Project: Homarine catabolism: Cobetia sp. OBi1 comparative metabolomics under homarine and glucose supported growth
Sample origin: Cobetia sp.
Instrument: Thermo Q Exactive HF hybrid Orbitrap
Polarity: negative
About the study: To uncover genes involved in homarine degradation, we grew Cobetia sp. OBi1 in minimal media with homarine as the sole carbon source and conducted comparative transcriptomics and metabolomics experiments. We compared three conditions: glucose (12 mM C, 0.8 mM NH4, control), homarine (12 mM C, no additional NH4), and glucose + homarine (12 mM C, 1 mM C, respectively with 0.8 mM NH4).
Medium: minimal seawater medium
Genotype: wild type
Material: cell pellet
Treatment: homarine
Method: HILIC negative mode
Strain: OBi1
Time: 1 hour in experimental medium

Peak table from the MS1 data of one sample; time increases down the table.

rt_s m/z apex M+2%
159 123.019 3.7e4 -
159 173.046 3.7e4 -
159 148.062 3.7e4 -
159 61.010 2.7e4 -
160 61.017 5.0e4 -
160 198.954 3.3e4 -
161 139.975 2.8e4 -
162 111.008 2.9e4 -
163 91.039 3.6e4 -
164 76.987 2.2e5 -
164 136.051 2.2e5 -
164 110.035 1.9e5 -
164 163.062 1.9e5 -
164 121.051 1.9e5 -
164 148.051 1.7e5 -
164 147.066 1.7e5 -
164 122.035 1.6e5 -
164 107.024 1.2e5 -
164 138.066 1.2e5 -
164 65.997 1.0e5 -
164 67.029 1.0e5 -
164 173.083 7.3e4 -
164 61.005 3.5e4 -
165 332.884 5.2e4 -
165 115.014 4.4e4 -
165 227.458 4.0e4 -
165 126.038 2.9e4 -
165 227.058 2.8e4 -
166 61.027 4.1e4 -
167 107.043 2.7e5 -
167 105.045 2.3e5 -
167 171.067 1.4e5 -
167 149.046 8.1e4 -
167 189.078 8.1e4 -
167 89.013 6.3e4 -
167 165.078 5.6e4 -
167 225.089 5.0e4 -
167 108.039 4.6e4 -
167 187.062 4.5e4 -
167 216.089 3.7e4 -
167 156.056 3.3e4 -
168 95.975 1.0e5 -
168 93.008 9.2e4 -
168 108.019 9.0e4 -
168 172.062 7.6e4 -
168 157.011 7.0e4 -
168 116.024 6.7e4 -
168 135.067 6.2e4 -
168 161.083 5.4e4 -
168 160.051 4.7e4 -
168 152.046 3.8e4 -
168 204.089 2.8e4 -
169 122.967 3.7e4 -
170 131.036 1.6e5 -
170 159.067 1.6e5 -
170 150.066 1.5e5 -
170 186.078 1.3e5 -
170 108.056 1.1e5 -
170 134.071 8.9e4 -
170 198.078 7.6e4 -
170 162.078 6.1e4 -
170 184.062 5.5e4 -
170 135.056 4.7e4 -
170 92.032 4.4e4 -
170 107.037 4.3e4 -
170 228.089 2.8e4 -
171 107.933 4.9e4 -
171 121.982 3.6e4 -
171 61.009 2.9e4 -
172 241.083 8.8e4 -
173 61.003 5.1e4 -
174 304.079 8.6e4 -
174 61.036 5.5e4 -
174 157.086 2.6e4 -
175 94.963 3.9e4 -
175 95.984 3.0e4 -
176 125.899 5.9e4 -
176 132.867 3.4e4 -
176 152.035 3.2e4 -
179 166.957 3.2e4 -
180 128.054 1.1e5 -
180 94.996 4.7e4 -
181 286.912 3.7e4 -
181 414.876 3.6e4 -
181 248.582 3.2e4 -
182 130.057 6.4e4 -
182 159.011 2.8e4 -
183 265.158 4.5e4 -
183 227.454 3.8e4 -
185 133.991 1.1e5 -
185 131.064 3.2e4 -
187 171.067 9.7e4 -
187 190.073 3.7e4 -
188 131.035 1.1e5 -
188 143.107 1.1e5 -
188 61.004 4.6e4 -
188 135.055 3.5e4 -
189 294.179 2.8e4 -
191 123.067 4.9e4 -
191 151.006 2.6e4 -
192 61.027 4.4e4 -
194 66.009 1.7e5 -
194 175.062 8.1e4 -
194 149.046 7.4e4 -
194 187.062 5.4e4 -
194 160.062 5.3e4 -
194 152.046 4.9e4 -
194 98.035 4.7e4 -
194 94.962 4.4e4 -
194 161.083 4.2e4 -
194 107.037 4.1e4 -
194 146.035 4.1e4 -
194 148.062 3.7e4 -
194 200.094 3.7e4 -
194 140.046 3.4e4 -
194 173.046 3.3e4 -
194 139.050 3.3e4 -
194 127.039 3.2e4 -
194 99.055 3.2e4 -
194 85.040 3.0e4 -
194 201.078 2.9e4 -
194 95.984 2.9e4 -
194 133.059 2.8e4 -
194 138.030 2.6e4 -
195 84.027 3.0e4 -
195 195.939 2.9e4 -
197 76.987 1.3e5 -
197 76.003 6.3e4 -
197 104.024 4.5e4 -
197 366.036 3.5e4 -
199 157.086 3.0e4 -
200 61.998 1.4e5 -
200 148.112 9.4e4 -
200 212.874 4.8e4 -
200 129.055 4.0e4 -
200 93.045 3.9e4 -
200 79.956 3.5e4 -
200 337.331 2.8e4 -
201 93.020 1.9e5 -
201 61.002 1.4e5 -
201 68.024 9.7e4 -
201 212.018 7.9e4 -
201 211.280 5.2e4 -
201 283.629 5.1e4 -
201 285.271 2.7e4 -
202 78.966 7.5e4 -
202 146.024 7.2e4 -
202 248.582 3.5e4 -
203 84.008 2.4e5 -
203 61.017 6.3e4 -
203 143.071 3.9e4 -
204 164.035 4.7e4 -
204 146.097 2.8e4 -
204 111.008 2.7e4 -
205 61.036 6.1e4 -
205 312.900 3.5e4 -
206 98.955 3.4e4 -
206 126.055 2.8e4 -
206 560.876 2.8e4 -
206 286.912 2.6e4 -
207 325.185 1.3e5 -
207 95.984 3.8e4 -
207 103.014 3.6e4 -
207 623.299 3.5e4 -
207 354.866 2.6e4 -
208 169.069 2.2e5 -
208 123.901 1.4e5 -
208 117.018 7.7e4 -
208 212.133 6.2e4 -
208 211.063 3.9e4 -
208 61.010 3.3e4 -
209 141.074 4.7e4 -
209 123.008 3.8e4 -
209 63.991 2.8e4 -
209 165.040 2.6e4 -
210 61.998 1.3e5 -
211 241.218 3.6e4 -
211 159.011 3.4e4 -
211 210.913 3.2e4 -
212 171.067 2.3e5 -
212 159.067 2.3e5 -
212 150.067 2.2e5 -
212 157.051 2.0e5 -
212 93.008 1.6e5 -
212 144.056 1.5e5 -
212 173.083 1.4e5 -
212 89.013 1.4e5 -
212 146.072 1.3e5 -
212 177.078 1.2e5 -
212 138.066 1.2e5 -
212 121.040 1.2e5 -
212 134.071 1.1e5 -
212 116.024 1.1e5 -
212 225.089 9.7e4 -
212 162.078 9.5e4 -
212 161.082 8.7e4 -
212 119.060 8.0e4 -
212 187.062 7.1e4 -
212 200.094 6.9e4 -
212 160.050 6.8e4 -
